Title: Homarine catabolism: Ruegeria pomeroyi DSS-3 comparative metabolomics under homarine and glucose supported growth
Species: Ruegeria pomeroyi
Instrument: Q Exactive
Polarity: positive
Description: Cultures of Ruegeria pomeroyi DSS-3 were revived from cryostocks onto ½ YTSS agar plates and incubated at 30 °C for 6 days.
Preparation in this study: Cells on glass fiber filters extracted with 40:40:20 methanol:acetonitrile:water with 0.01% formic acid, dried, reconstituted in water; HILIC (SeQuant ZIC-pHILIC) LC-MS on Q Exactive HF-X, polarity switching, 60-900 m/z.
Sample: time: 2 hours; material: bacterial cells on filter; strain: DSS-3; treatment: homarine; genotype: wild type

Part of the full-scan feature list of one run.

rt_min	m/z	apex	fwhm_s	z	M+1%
2.42	98.0969	2.1e4	6	-	-
2.44	231.2514	1.6e4	10	-	-
2.46	119.0839	2.4e4	13	-	-
2.47	127.0729	7.0e4	111	-	-
2.47	445.1650	2.3e4	38	-	-
2.47	60.0674	1.7e4	32	-	-
2.49	209.1022	4.3e4	12	-	-
2.51	226.1287	1.9e4	11	-	-
2.54	96.0449	1.6e5	14	-	-
2.54	78.9563	2.2e4	50	-	-
2.55	76.0764	2.4e4	23	-	-
2.55	95.0497	1.6e4	20	-	-
2.57	276.1079	6.6e4	16	-	-
2.57	139.0503	4.0e4	17	-	-
2.57	170.9699	3.5e4	15	-	-
2.58	91.0508	1.3e5	140	-	-
2.58	140.0819	1.2e5	4	-	-
2.58	81.0453	1.1e5	4	-	-
2.58	122.0715	1.0e5	4	-	-
2.58	137.0822	8.2e4	6	-	-
2.58	136.0870	6.4e4	7	-	-
2.58	89.0715	6.1e4	18	-	-
2.58	154.0975	4.8e4	4	-	-
2.58	152.0819	4.6e4	4	-	-
2.58	149.0823	3.7e4	5	-	-
2.58	139.0974	3.4e4	6	-	-
2.58	169.1084	3.4e4	7	-	-
2.58	108.0560	3.2e4	7	-	-
2.58	96.0562	2.8e4	52	-	-
2.58	142.0975	2.3e4	9	-	-
2.58	120.0559	2.3e4	6	-	-
2.58	137.0710	1.7e4	19	-	-
2.60	89.1079	2.8e4	14	-	-
2.60	438.3793	1.7e4	26	-	-
2.60	120.0658	1.7e4	65	-	-
2.65	122.0604	1.7e4	78	-	-
2.68	311.2330	2.2e4	44	-	-
2.70	202.2441	1.7e4	10	-	-
2.71	124.0589	2.9e4	21	-	-
2.73	100.1126	1.6e5	20	-	-
2.73	278.9033	2.8e4	38	-	-
2.73	133.0636	2.3e4	30	-	-
2.73	155.1068	1.6e4	29	-	-
2.76	84.0450	1.6e4	23	-	-
2.78	115.0695	2.6e4	23	-	-
2.78	191.1643	1.7e4	24	-	-
2.79	151.0915	3.2e4	21	-	-
2.84	267.1439	2.1e4	24	-	-
2.85	139.0503	3.8e4	9	-	-
2.87	344.2988	1.6e4	9	-	-
2.89	97.0402	8.2e4	25	-	-
2.90	306.1812	1.8e4	62	-	-
2.95	102.0554	1.6e4	49	-	-
2.96	100.1126	1.6e5	113	1	8
3.00	302.1475	1.6e4	47	-	-
3.01	424.3633	1.7e4	64	-	-
3.01	304.2845	1.6e4	38	-	-
3.03	97.0765	1.5e5	4	-	-
3.03	110.0716	1.3e5	4	-	-
3.03	122.0716	9.7e4	4	-	-
3.03	137.0823	9.0e4	6	-	-
3.03	167.0929	7.5e4	18	-	-
3.03	136.0871	6.2e4	4	-	-
3.03	154.0976	5.8e4	5	-	-
3.03	168.0962	3.2e4	25	-	-
3.03	150.1027	3.0e4	7	-	-
3.03	149.0823	2.7e4	7	-	-
3.03	170.0925	2.7e4	5	-	-
3.04	69.0455	6.1e4	16	-	-
3.04	191.0133	2.5e4	22	-	-
3.04	275.1037	2.3e4	28	-	-
3.04	80.9485	2.0e4	22	-	-
3.04	335.1578	1.9e4	49	-	-
3.04	202.2167	1.6e4	98	-	-
3.06	397.2699	2.6e4	37	-	-
3.09	236.0730	6.5e4	18	-	-
3.09	153.0574	3.5e4	12	-	-
3.11	175.0393	1.5e5	20	-	-
3.11	216.0663	9.7e4	18	-	-
3.11	316.1883	7.9e4	65	1	22
3.11	305.1073	2.3e4	18	-	-
3.12	131.0755	1.0e5	13	-	-
3.12	257.0633	1.8e4	26	-	-
3.12	174.1854	1.8e4	55	-	-
3.12	120.0559	1.7e4	25	-	-
3.12	315.1584	1.7e4	25	-	-
3.15	235.0807	8.1e4	21	-	-
3.17	262.1245	2.7e4	26	-	-
3.17	188.0320	2.0e4	30	-	-
3.17	141.0911	1.8e4	11	-	-
3.18	139.0504	4.1e4	33	-	-
3.18	342.2025	2.9e4	28	-	-
3.18	332.1623	2.1e4	61	-	-
3.22	124.0395	1.8e5	41	-	-
3.23	474.8938	2.3e4	21	-	-
3.26	259.0749	2.3e4	17	-	-
3.30	172.0968	2.2e4	18	-	-
3.30	405.1997	2.0e4	130	-	-
3.34	275.1174	1.8e4	15	-	-
3.34	227.2006	1.6e4	32	-	-
3.36	319.0547	1.9e4	27	-	-
3.37	126.1028	1.9e5	5	-	-
3.37	81.0454	1.7e5	95	-	-
3.37	87.0923	1.7e5	4	-	-
3.37	152.0819	1.6e5	5	-	-
3.37	130.0612	1.6e5	4	-	-
3.37	88.0511	1.6e5	4	-	-
3.37	142.0976	1.4e5	8	-	-
3.37	138.0663	1.4e5	4	-	-
3.37	129.0660	1.3e5	4	-	-
3.37	125.0711	1.3e5	4	-	-
3.37	111.0920	1.2e5	4	-	-
3.37	103.0507	1.1e5	9	-	-
3.37	149.0823	1.1e5	9	-	-
3.37	143.0816	1.1e5	5	-	-
3.37	100.0874	1.0e5	6	-	-
3.37	85.0403	9.5e4	4	-	-
3.37	132.0769	9.3e4	7	-	-
3.37	150.1027	8.9e4	4	-	-
3.37	69.0455	8.8e4	6	-	-
3.37	89.0351	8.6e4	4	-	-
3.37	108.0562	8.4e4	6	-	-
3.37	127.0616	8.2e4	4	-	-
3.37	195.0878	8.2e4	4	-	-
3.37	115.0505	7.9e4	4	-	-
3.37	99.0921	7.8e4	4	-	-
3.37	100.0398	7.4e4	4	-	-
3.37	105.0667	6.7e4	7	-	-
3.37	159.0765	6.5e4	4	-	-
3.37	141.0659	6.2e4	6	-	-
3.37	157.0973	6.0e4	4	-	-
3.37	113.0462	5.8e4	12	-	-
3.37	114.0553	5.3e4	5	-	-
3.37	139.0866	4.8e4	4	-	-
3.37	96.0561	4.7e4	4	-	-
3.37	141.1023	4.7e4	4	-	-
3.37	111.0669	4.5e4	4	-	-
3.37	176.0927	4.4e4	5	-	-
3.37	204.1239	4.0e4	4	-	-
3.37	176.1395	3.4e4	11	-	-
3.37	251.1264	3.1e4	8	-	-
3.37	133.0633	3.0e4	17	-	-
3.37	72.0451	2.7e4	3	-	-
3.37	169.0972	2.7e4	9	-	-
3.37	170.1289	2.4e4	13	-	-
3.37	134.0714	2.4e4	13	-	-
3.37	153.1023	1.6e4	8	-	-
3.39	121.0399	2.6e4	22	-	-
3.42	62.0608	1.6e5	22	-	-
3.42	170.0779	5.2e4	14	-	-
3.44	133.0636	2.5e4	19	-	-
3.44	262.1438	1.9e4	145	-	-
3.44	148.0953	1.7e4	21	-	-
3.45	367.3322	1.6e4	106	-	-
3.47	60.0582	7.0e4	11	-	-
3.47	383.2176	1.6e4	108	-	-
3.49	162.1108	1.8e4	66	-	-
3.52	168.0656	2.5e4	24	-	-
3.52	140.9592	1.9e4	24	-	-
3.52	193.0085	1.7e4	34	-	-
3.53	172.0876	1.4e5	19	-	-
3.53	152.0676	4.1e4	18	-	-
3.53	139.0502	3.6e4	6	-	-
3.53	97.0845	2.4e4	27	-	-
3.53	278.2027	1.9e4	111	-	-
3.53	150.0915	1.9e4	69	-	-
3.55	272.1242	1.8e4	27	-	-
3.56	106.0656	1.6e4	64	-	-
3.58	172.0909	1.1e5	23	-	-
3.58	231.9855	3.4e4	25	-	-
3.58	275.1174	2.8e4	6	-	-
3.58	79.0423	1.7e4	33	-	-
3.59	125.0791	3.0e4	20	-	-
3.59	153.0662	2.7e4	17	-	-
3.61	102.0667	9.3e4	5	-	-
3.61	115.0870	3.6e4	5	-	-
3.61	69.0455	3.3e4	10	-	-
3.63	112.0873	1.8e5	5	-	-
3.63	140.0819	1.2e5	4	-	-
3.63	110.0717	1.0e5	5	-	-
3.63	137.0823	6.2e4	3	-	-
3.63	128.0820	5.6e4	6	-	-
3.63	89.0716	5.5e4	5	-	-
3.63	154.0977	3.9e4	5	-	-
3.63	142.0976	3.2e4	4	-	-
3.63	149.0823	2.8e4	5	-	-
3.63	103.0507	2.1e4	19	-	-
3.63	168.0769	2.1e4	8	-	-
3.63	172.0969	2.0e4	6	-	-
3.63	176.0920	1.7e4	13	-	-
3.66	237.1962	2.0e4	91	-	-
3.66	115.1233	1.9e4	138	-	-
3.66	188.1282	1.8e4	41	-	-
3.66	220.1697	1.7e4	33	-	-
3.67	173.1001	4.9e4	13	-	-
3.67	150.0915	1.9e4	56	-	-
3.67	183.1017	1.9e4	56	-	-
3.69	154.0802	7.1e4	24	-	-
3.69	134.0602	6.9e4	15	-	-
3.71	154.0499	8.0e4	38	1	14
